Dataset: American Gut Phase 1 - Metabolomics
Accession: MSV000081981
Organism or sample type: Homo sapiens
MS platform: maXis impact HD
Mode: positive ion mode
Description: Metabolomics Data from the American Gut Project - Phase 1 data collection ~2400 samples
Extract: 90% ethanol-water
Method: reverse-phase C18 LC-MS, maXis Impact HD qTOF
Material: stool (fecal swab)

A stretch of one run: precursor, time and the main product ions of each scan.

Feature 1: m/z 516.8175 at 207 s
80.0534:11 87.0432:5 89.0593:94 102.0669:17 111.0731:6 117.0932:7 124.0809:16 131.0682:10 133.0854:100 134.0907:8 146.0922:11 155.0998:19 168.1089:6 175.0959:9 177.1113:87 178.1156:8 193.0493:5 199.1248:28 221.1389:32 243.1515:11 265.1661:14 505.7911:6

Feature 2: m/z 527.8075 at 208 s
87.0420:7 89.0594:100 90.0623:5 102.0670:7 124.0799:8 133.0856:91 144.0764:20 155.0996:9 166.0892:26 177.1117:30 188.1035:23 190.1191:6 199.1264:6 210.1152:22 221.1373:37 232.1290:19 243.1490:10 254.1409:22 265.1635:8 283.1778:6 393.2079:6 517.2722:6

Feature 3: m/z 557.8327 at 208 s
89.0591:63 133.0850:100 134.0886:11 144.0784:11 166.0907:27 177.1122:41 188.1041:18 210.1143:11 221.1392:25 232.1291:25 243.1521:13 254.1430:14 274.1816:11 276.1570:15 546.8389:31 547.3512:13 549.3234:84 549.8210:25 550.3243:12 555.2118:9 555.3545:22 557.8319:85

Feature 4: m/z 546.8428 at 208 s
80.0544:6 87.0423:10 89.0589:75 102.0674:10 117.0936:8 124.0830:7 131.0718:7 133.0851:100 144.0764:23 155.0994:6 166.0886:11 177.1113:64 188.1049:19 199.1246:25 210.1167:13 221.1352:20 232.1299:7 243.1511:21 538.3240:6 538.8362:6 545.2862:47 546.8377:8

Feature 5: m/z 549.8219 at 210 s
87.0413:15 89.0586:100 102.0672:9 113.0582:6 124.0847:5 133.0847:83 134.0883:12 140.0285:5 144.0766:8 161.1156:5 166.0896:9 175.1014:7 176.0978:5 177.1143:25 178.1145:5 210.1180:13 221.1362:7 232.1304:13 252.1627:5 254.1423:7 353.7267:5 547.3021:5

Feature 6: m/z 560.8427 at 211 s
87.0423:11 89.0590:72 102.0673:12 117.0900:7 124.0800:12 131.0701:20 133.0851:100 134.0907:8 146.0927:9 155.0985:29 164.1005:6 166.0896:6 177.1128:51 178.1123:7 193.0466:11 199.1245:26 221.1378:17 243.1497:24 265.1640:11 283.1727:6 309.1883:9 557.8254:11

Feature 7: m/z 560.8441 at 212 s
80.0540:9 87.0426:19 89.0585:100 102.0675:19 124.0802:28 131.0696:14 133.0848:92 134.0876:11 155.0976:26 166.0891:11 175.0980:11 177.1108:76 178.1136:9 193.0472:12 199.1258:21 221.1371:22 237.0748:7 243.1556:18 265.1627:17 327.1934:6 353.2091:7 557.7930:7

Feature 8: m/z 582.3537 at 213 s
80.0540:9 87.0449:8 89.0592:100 102.0660:7 124.0810:17 131.0697:7 133.0852:87 134.0905:10 146.0935:7 155.0993:15 177.1111:75 193.0495:8 199.1249:31 221.1384:41 243.1517:15 254.1428:8 265.1639:12 571.3337:20 571.8353:10 579.3173:7 579.8386:16 580.3508:18

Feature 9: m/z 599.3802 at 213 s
89.0584:50 102.0679:10 122.0630:9 133.0861:100 144.0740:17 166.0872:14 177.1125:35 188.1050:15 210.1143:24 221.1377:18 232.1280:22 254.1436:31 276.1549:24 582.3557:12 590.8674:48 591.3799:25 591.8771:10 593.3434:54 593.8455:34 594.3517:13 597.3290:11 599.3824:34

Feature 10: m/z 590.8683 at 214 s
80.0520:9 87.0430:11 89.0584:85 102.0680:10 124.0822:12 133.0853:100 134.0896:8 144.0775:21 177.1117:49 178.1142:11 188.1027:27 210.1168:26 221.1370:19 232.1299:11 265.1652:10 298.1701:10 327.1958:9 397.2488:8 582.3541:8 582.8514:8 589.3128:34 590.8651:12

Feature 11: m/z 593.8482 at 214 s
80.0551:9 89.0584:100 90.0610:10 133.0849:98 134.0908:11 144.0770:16 155.0981:13 166.0899:24 177.1119:67 178.1171:8 188.1039:17 210.1174:19 221.1366:43 232.1289:16 254.1386:8 265.1624:15 276.1569:9 353.2209:9 582.3556:9 591.3711:9 591.8810:9 593.8455:9

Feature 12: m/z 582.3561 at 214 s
87.0457:9 89.0589:64 102.0662:11 117.0903:6 124.0802:5 133.0854:100 146.0922:7 151.0665:9 155.0960:14 168.1083:7 177.1107:47 188.1023:6 199.1265:43 221.1383:27 232.1322:9 243.1481:13 265.1646:14 287.1772:8 309.1883:11 353.2191:6 579.3297:9 579.8445:8

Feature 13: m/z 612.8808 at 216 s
89.0592:84 103.0362:8 124.0793:8 131.0676:8 133.0848:100 155.0982:9 166.0921:14 175.0975:10 177.1114:57 188.1017:19 199.1247:7 210.1169:8 221.1403:27 232.1322:7 265.1656:10 298.1686:7 317.7049:7 468.2446:7 593.3508:7 604.8654:8 611.3265:25 612.8779:7

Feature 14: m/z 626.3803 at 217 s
87.0444:3 89.0590:24 124.0792:6 133.0849:27 144.0765:3 155.1002:5 166.0896:3 177.1121:24 178.1129:3 199.1250:7 221.1397:16 243.1525:9 246.9208:3 265.1647:7 269.9354:4 478.9933:3 541.0052:3 622.0270:5 623.0308:100 623.8697:9 624.0323:33 624.3723:5

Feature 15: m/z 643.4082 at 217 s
87.0428:21 89.0599:79 102.0689:12 124.0793:23 133.0856:100 144.0771:13 166.0925:10 177.1103:47 207.0557:9 221.1344:12 232.1350:12 243.1549:12 276.1610:12 287.1791:17 375.1900:9 634.9000:52 635.4003:75 636.3950:13 637.3646:34 637.8715:22 641.3444:12 643.4142:50

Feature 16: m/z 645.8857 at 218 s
89.0584:75 102.0666:14 124.0823:10 131.0661:11 133.0858:100 144.0783:20 155.0998:11 166.0900:11 168.1072:15 177.1104:54 199.1263:21 221.1380:24 243.1537:21 254.1432:10 265.1648:12 634.8990:15 635.3904:14 637.3646:24 637.8767:27 643.4132:12 643.9078:34 645.8873:60

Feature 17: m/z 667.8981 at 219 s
80.0541:14 87.0427:24 89.0587:100 102.0682:19 113.0553:11 124.0786:25 133.0850:90 144.0785:11 175.0937:11 177.1079:32 193.0505:10 221.1408:27 276.1554:10 287.1558:13 656.9118:13 657.4110:15 657.8961:15 659.3853:19 659.8917:15 665.4227:30 665.9238:18 667.9020:98

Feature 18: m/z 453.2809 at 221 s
80.0542:16 89.0586:69 94.8811:5 102.0678:9 111.0744:5 124.0798:23 133.0850:100 134.0877:6 144.0776:19 146.0936:28 155.1017:25 166.0897:21 175.0983:7 177.1107:47 188.1034:11 199.1221:15 210.1154:13 221.1354:15 243.1540:13 254.1342:7 295.6964:6 363.1478:7

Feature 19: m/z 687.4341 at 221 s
89.0590:70 133.0857:60 144.0769:10 155.0973:8 177.1111:30 218.1092:8 221.1377:11 237.1398:10 254.0063:8 254.1422:9 265.1787:14 375.2068:10 491.1806:8 670.4310:10 671.9333:9 678.9236:20 679.4235:18 679.9318:12 681.4057:24 681.8878:10 684.3960:8 687.4365:100

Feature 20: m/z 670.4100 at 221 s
80.0553:11 83.0477:10 89.0583:100 113.0582:11 131.0694:9 133.0847:94 134.0890:13 146.0960:12 155.0994:18 177.1119:66 178.1116:15 199.1262:27 210.1199:15 221.1388:59 243.1518:21 265.1684:23 283.1784:11 287.1758:19 331.2054:10 659.3803:9 667.8909:35 668.3903:19

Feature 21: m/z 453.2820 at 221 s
87.0420:16 89.0580:54 102.0677:13 123.0877:9 124.0796:12 133.0864:64 144.0737:16 146.0906:21 155.0972:38 166.0910:19 171.1101:12 177.1122:100 188.1019:8 199.1170:10 201.7727:8 206.8360:8 207.1672:9 235.7875:8 265.1635:14 274.1732:10 327.9660:10 433.2552:8

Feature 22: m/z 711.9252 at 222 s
80.0538:8 87.0436:12 89.0584:58 133.0842:77 166.0893:24 177.1114:40 193.0441:8 221.1372:9 419.2299:13 538.3549:8 657.3644:8 700.9233:23 701.4302:33 701.9423:13 703.2842:8 703.4162:11 703.9095:26 707.8803:8 709.4473:65 709.5869:8 709.9478:37 711.9223:100

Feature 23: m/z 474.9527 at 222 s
80.0535:13 87.0423:9 89.0583:78 102.0673:33 124.0781:8 133.0859:100 144.0782:25 146.0932:19 152.0679:7 155.1001:21 166.0885:10 177.1105:55 188.1030:26 199.1235:22 210.1157:23 221.1404:32 232.1269:10 276.1529:8 415.2496:8 437.2391:7 452.9085:12 454.9364:9

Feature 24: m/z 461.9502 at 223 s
80.0533:15 87.0428:8 89.0594:80 102.0661:25 111.0738:9 113.0595:9 117.0865:10 124.0821:38 133.0854:100 155.1007:34 177.1127:27 195.0240:6 207.7894:7 212.1341:6 217.1170:8 218.1037:6 221.1380:19 243.1453:6 254.1423:10 276.1578:7 307.1772:10 311.2059:6

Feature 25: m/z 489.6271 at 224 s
87.0428:11 89.0582:83 102.0669:15 117.0391:8 131.0708:10 133.0856:100 144.0753:16 146.0935:10 155.1009:31 164.1055:7 166.0913:21 168.1063:13 177.1113:41 188.1027:7 190.1223:9 199.1235:15 210.1162:7 221.1369:18 232.1315:10 254.1439:12 265.1666:6 284.1849:7

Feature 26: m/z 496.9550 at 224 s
89.0593:87 102.0692:21 124.0796:20 133.0855:100 144.0768:22 146.0931:23 155.0995:17 164.1048:12 166.0905:41 175.0947:10 177.1122:78 188.1019:42 199.1299:15 210.1142:16 221.1405:30 222.1438:11 232.1369:14 243.1547:19 263.8172:10 265.1548:11 276.1567:11 496.9517:16

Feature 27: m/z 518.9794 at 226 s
87.0438:23 89.0580:86 90.0621:13 107.0670:12 117.0903:10 124.0808:16 133.0858:100 134.0882:12 155.0975:28 166.0904:17 177.1107:77 178.1158:16 188.1044:25 189.1075:17 199.1159:12 210.1144:25 221.1389:56 232.1292:16 235.7920:11 243.1545:33 254.1389:17 276.1549:19

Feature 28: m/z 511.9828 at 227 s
87.0438:8 89.0580:71 90.0601:10 102.0692:32 133.0857:100 134.0882:10 144.0747:20 146.0897:9 155.0991:26 166.0901:27 168.1043:25 177.1127:45 207.7927:8 210.1143:10 210.9071:12 215.1318:8 221.1376:21 232.1322:13 243.1568:16 251.0902:11 309.1896:10 419.8076:10

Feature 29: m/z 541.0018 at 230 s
87.0422:13 89.0598:100 124.0801:32 133.0847:77 144.0772:12 146.0937:41 155.0977:31 163.0974:11 166.0850:12 175.0961:25 177.1091:48 188.1040:25 199.1255:46 204.7732:14 221.1340:13 232.1342:21 243.1577:11 265.1664:15 302.1785:14 330.2166:11 481.2520:10 535.3016:16

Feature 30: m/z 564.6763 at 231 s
80.0553:17 87.0428:16 89.0589:60 102.0667:8 124.0797:27 133.0854:100 144.0787:11 155.0990:37 164.1053:10 166.0900:13 168.1063:8 175.0972:10 177.1104:71 188.1039:9 199.1255:15 210.1144:9 221.1382:40 232.1341:7 265.1702:11 276.1556:16 561.3492:6 563.0115:7

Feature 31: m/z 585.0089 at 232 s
87.0424:25 89.0580:66 124.0830:27 133.0843:94 144.0792:23 146.0951:43 155.0977:36 177.1104:100 199.1240:17 216.1289:13 221.1366:28 245.1409:21 256.1591:20 283.1788:13 284.1393:13 507.2883:15 570.3575:15 576.0251:14 577.6658:15 579.3357:23 579.6703:20 585.0128:17

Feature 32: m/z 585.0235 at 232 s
80.0555:12 87.0418:10 89.0575:57 124.0794:15 133.0851:100 135.1210:8 177.1101:26 188.1028:16 190.1220:10 199.1214:29 208.1288:9 219.1093:9 221.1370:21 234.1264:8 243.1488:9 254.1323:17 316.8517:11 446.1750:8 476.3060:8 480.2341:9 562.8306:8 572.3453:9

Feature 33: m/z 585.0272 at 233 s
80.0531:20 87.0462:18 89.0585:48 102.0666:15 107.0884:13 124.0802:23 133.0540:12 133.0840:100 144.0745:23 146.0936:24 155.1001:32 157.0867:18 175.1010:12 177.1098:23 188.1049:27 199.1239:16 221.1420:28 239.1519:16 265.1648:33 305.8738:13 309.1874:25 558.0199:18

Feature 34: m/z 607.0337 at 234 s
89.0593:100 102.0709:20 117.0903:11 124.0812:15 133.0857:88 155.1039:18 159.1101:12 177.1107:62 178.1122:10 180.1025:18 205.1069:10 208.1489:13 210.1119:15 221.1371:12 223.1544:12 232.1202:13 235.7975:10 243.1473:35 265.1600:26 361.7289:10 596.6335:11 604.3477:13

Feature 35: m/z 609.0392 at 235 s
80.0536:10 89.0592:100 90.0643:14 102.0671:12 111.0717:10 117.0948:11 124.0774:32 133.0841:81 146.1007:9 155.0958:9 166.0919:13 168.1111:13 175.0960:8 177.1112:59 199.1238:36 210.1181:11 221.1376:20 232.1267:16 243.1521:16 265.1603:10 276.1503:9 607.3387:14

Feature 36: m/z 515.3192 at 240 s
80.0532:27 89.0582:70 102.0668:16 124.0809:62 133.0851:100 144.0815:12 146.0932:28 149.1256:10 155.1004:18 177.1114:31 178.1192:13 187.0979:11 190.1221:10 199.0924:13 199.1228:42 210.1212:16 219.1138:15 221.1366:19 250.7924:12 328.1541:12 334.2112:10 513.1991:15

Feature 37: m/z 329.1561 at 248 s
83.0871:8 97.1003:5 125.0933:5 127.1092:5 133.0844:5 145.0156:10 157.0862:5 160.0539:11 165.0907:5 172.0815:10 178.1016:4 179.1094:4 193.1174:7 221.0999:5 236.1566:8 263.7154:5 293.1927:6 309.1530:10 310.1570:6 327.1556:4 327.1980:4 329.1569:100

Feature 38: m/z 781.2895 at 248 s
142.0750:9 151.0739:8 171.1142:12 198.0600:12 198.1254:10 285.1989:9 301.0877:9 315.1838:13 345.1806:14 355.7142:7 359.2216:9 381.1805:10 423.0899:8 425.0098:9 425.0893:100 426.0844:23 451.1772:14 593.2550:8 606.6879:10 642.3293:8 677.3723:8 755.3932:8

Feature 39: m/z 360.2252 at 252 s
95.0843:12 121.0640:60 122.0673:14 123.0815:10 133.0987:15 147.0804:100 159.0806:14 161.0929:12 173.0956:36 174.1021:11 177.1113:11 207.1375:32 215.0986:10 223.1385:10 233.1534:13 266.1581:13 267.1743:81 295.2103:27 323.1995:13 338.8737:10 341.2121:21 343.2379:10

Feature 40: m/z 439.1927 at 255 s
123.0800:7 127.1116:9 133.0990:11 139.1177:8 142.0759:8 166.1366:11 173.0662:16 175.1111:18 176.1155:7 179.0694:8 179.1405:10 235.1317:51 249.1882:11 319.1504:17 334.0661:8 350.2196:9 364.2243:11 378.1476:12 379.1702:26 433.1863:15 437.1747:45 439.1863:100

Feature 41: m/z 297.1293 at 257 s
93.0717:6 95.0843:27 147.0807:15 156.1153:10 175.0986:7 181.0925:7 205.1934:6 235.1331:9 237.1029:7 237.1660:5 242.9041:8 243.1221:6 259.2448:8 263.1493:11 270.1934:8 295.1524:33 295.2247:5 297.1331:100

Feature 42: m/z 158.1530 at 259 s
102.0898:5 122.0921:9 126.9510:10 128.0599:10 158.1521:100

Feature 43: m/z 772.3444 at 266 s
147.1192:10 167.1021:10 177.1124:12 180.1153:12 185.1192:12 193.0513:27 205.0864:11 225.1656:10 237.0756:23 341.0649:21 385.0585:12 385.0905:100 387.1523:11 473.1522:19 557.0316:10 562.2004:10 579.7137:17 674.8620:11 728.3854:12 752.4834:10 755.2647:12 755.3268:22

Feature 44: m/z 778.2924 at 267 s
81.0320:33 133.0866:49 167.0857:26 171.1142:24 238.1723:42 246.1324:28 267.1551:28 281.0052:25 282.9801:32 297.1925:31 317.7005:25 320.1765:25 416.2751:30 460.2241:29 481.0444:32 549.4198:27 585.2670:31 689.8757:25 727.7889:25 758.3307:28 770.3130:29 778.2860:100

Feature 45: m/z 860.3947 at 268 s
89.0612:16 133.0851:14 161.1006:9 193.0497:22 345.1769:9 359.0768:41 385.0918:83 386.1052:10 387.1512:9 429.1140:38 430.1252:10 520.2794:14 655.8493:10 683.3445:9 722.7994:13 739.2159:9 749.9973:10 780.8326:10 815.9883:10 843.3470:10 857.3120:11 860.3983:100

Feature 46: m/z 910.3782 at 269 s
79.0537:14 103.0089:15 141.0690:14 157.1012:13 199.0889:15 224.1097:13 281.1028:22 342.0768:13 350.0553:20 372.1673:16 385.0860:15 388.9985:16 426.2508:13 450.1022:13 551.2976:19 572.3145:14 619.3035:13 671.1213:13 716.7319:16 906.4183:16 907.8176:15 910.3798:100

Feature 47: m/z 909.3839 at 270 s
201.1252:18 215.0363:10 245.2234:10 386.0887:10 429.1144:10 440.3061:9 457.1592:11 473.2649:12 485.2815:10 509.2758:9 539.2912:10 578.9247:9 585.2609:9 635.1595:13 744.7137:10 765.8911:10 775.8436:10 870.4374:10 905.4177:24 905.4917:10 906.7139:9 909.3818:100

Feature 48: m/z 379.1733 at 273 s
83.0819:6 121.1021:13 137.1280:7 139.0881:7 145.0992:11 159.1132:11 163.1144:7 177.1249:12 188.0687:7 215.0931:11 232.9648:8 237.1468:41 243.1518:7 246.0965:8 253.1614:8 301.1655:30 319.0705:6 319.1493:52 320.1487:9 363.1803:6 377.1765:8 379.1712:100

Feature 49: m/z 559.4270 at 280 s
107.0490:14 117.0904:100 118.9801:18 142.0298:13 161.1327:16 175.1301:51 245.9717:14 270.9898:13 291.2132:24 292.2192:22 299.0750:17 306.1247:13 324.1877:18 349.2490:18 407.2922:15 465.0989:18 539.2100:15 541.3934:74 541.5706:15 542.3975:33 557.2751:15 559.4234:43

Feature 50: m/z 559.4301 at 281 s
87.0423:22 117.0947:65 133.0835:24 135.0789:50 137.1305:24 175.1301:48 233.1689:30 254.0977:20 273.9330:24 291.2091:23 311.1128:21 347.8456:27 349.2657:26 385.2687:20 412.2702:22 422.2239:20 466.0295:20 498.0513:20 541.4009:100 556.2630:20 557.2093:22 559.4299:50

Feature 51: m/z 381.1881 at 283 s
121.0955:6 134.0632:7 147.0281:9 159.1219:7 161.1427:11 163.0770:9 179.1415:18 183.1211:7 247.9306:6 261.1426:9 263.1538:7 320.1671:7 321.1740:20 322.1753:6 323.1623:7 331.2110:8 337.2004:7 341.6684:8 365.2153:7 379.1706:11 379.1974:7 381.1843:100

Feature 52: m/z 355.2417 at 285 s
105.0679:5 135.1177:5 171.0113:4 186.0276:7 187.0739:10 193.0470:7 200.0276:7 201.1655:5 220.9388:7 225.1246:4 229.1531:5 239.1768:5 241.0916:5 277.1001:6 291.2257:4 292.2156:6 301.1652:4 325.9673:7 327.0367:7 337.1892:5 353.1947:4 355.2454:100

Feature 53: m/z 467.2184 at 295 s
147.1171:23 155.0059:8 165.1319:11 187.1485:8 205.1573:9 207.1339:8 272.2029:6 289.1510:8 293.2555:5 343.1458:6 347.1856:9 355.1207:6 373.1385:8 391.1417:7 397.0081:5 402.1645:6 407.2085:19 409.1735:12 410.1629:5 414.1641:10 465.2230:10 467.2229:100

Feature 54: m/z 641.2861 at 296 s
120.0912:11 149.0959:11 159.1187:10 187.1234:10 203.1749:13 204.1304:10 229.0569:10 243.1359:11 257.8200:13 281.1006:11 343.1341:100 344.1398:15 361.1509:13 363.1366:11 399.1838:10 450.3061:10 458.1684:10 481.2196:10 494.7628:11 613.8467:11 639.4167:11 641.2819:40

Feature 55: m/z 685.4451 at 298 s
121.0645:15 135.1152:8 147.0858:6 187.1098:7 205.1600:4 217.1595:4 267.1719:6 269.1878:15 297.2239:16 307.2040:8 324.6884:4 325.2126:12 326.2198:6 341.0378:4 343.1846:5 343.2263:100 344.2287:23 345.2309:5 437.2356:5 566.2823:5 625.2826:4 683.3237:6

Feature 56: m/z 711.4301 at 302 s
95.0746:6 113.0978:6 121.0596:6 181.1040:6 182.0608:6 235.1144:7 271.2043:6 285.2290:6 320.1808:7 373.2728:7 381.9616:6 413.2673:100 414.2738:24 415.2711:8 573.4910:6 609.6097:9 611.3636:6 651.2603:6 707.2939:7 708.3998:6 709.3256:8 709.4644:14

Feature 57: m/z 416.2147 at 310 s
81.0321:3 119.0852:100 120.0880:15 127.0374:2 129.0541:5 131.0595:3 133.0640:12 135.0775:16 147.1135:2 203.1561:3 219.1732:3 221.1494:3 256.1411:2 281.1421:3 281.1698:2 341.1936:7 342.1935:2 355.1440:3 381.2401:3 405.1679:2 409.1571:2 414.1646:5

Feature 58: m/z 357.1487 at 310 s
91.0541:7 95.0817:9 101.0611:6 156.1116:7 167.0841:5 184.0174:8 196.0722:7 199.0409:6 206.8967:5 245.1335:6 246.9297:7 313.1829:6 316.1827:5 325.3798:12 331.9557:6 332.1980:22 333.1969:11 335.0135:4 357.1474:100

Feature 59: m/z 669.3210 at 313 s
161.1267:9 165.1167:11 203.1070:8 209.1325:8 210.1082:12 230.1531:9 305.1681:11 325.1949:8 335.1714:20 344.1390:14 357.1486:100 357.2090:10 358.1501:22 359.1553:9 405.1576:11 481.7724:8 489.3410:12 490.3437:13 514.7613:8 529.2833:8 618.6959:8 669.3165:30

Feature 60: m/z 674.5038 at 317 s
87.0420:31 99.0794:23 101.0958:19 117.0899:48 119.0821:18 131.0720:51 175.1286:31 233.1744:18 243.1138:19 255.1883:21 357.1409:22 359.1410:21 375.1668:23 377.2186:18 472.2760:20 553.2670:27 557.2958:18 657.4854:20 658.4811:40 659.5109:39 671.3224:24 674.5121:100

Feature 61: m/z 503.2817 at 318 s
89.0584:12 119.0832:7 121.0951:6 133.0795:10 145.0636:6 157.0979:14 169.1053:6 208.1155:7 209.0526:6 227.0850:7 245.1779:7 247.1789:7 248.1691:7 315.9988:6 363.2553:7 442.2546:6 449.2518:7 457.2359:7 457.2797:14 465.6824:7 501.2974:6 503.2823:100

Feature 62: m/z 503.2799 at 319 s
107.0807:6 125.0824:7 145.0993:6 175.0730:7 185.0942:6 201.1663:12 247.1606:10 265.1785:10 267.9236:7 302.2237:8 307.1908:18 325.1989:8 335.9383:8 367.2160:11 385.2112:6 399.2293:10 427.2292:10 440.1578:7 457.2786:20 477.1430:7 483.1069:7 503.2821:100

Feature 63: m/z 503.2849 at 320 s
83.0479:4 105.0676:4 131.0867:6 144.0737:5 147.1152:5 195.1085:4 204.1598:4 233.1663:4 260.9844:4 303.1496:4 340.1749:4 358.1941:6 382.1715:5 427.2243:8 435.2743:4 441.1636:7 443.1687:4 449.2009:5 457.2685:12 458.1707:7 496.2676:4 503.2808:100
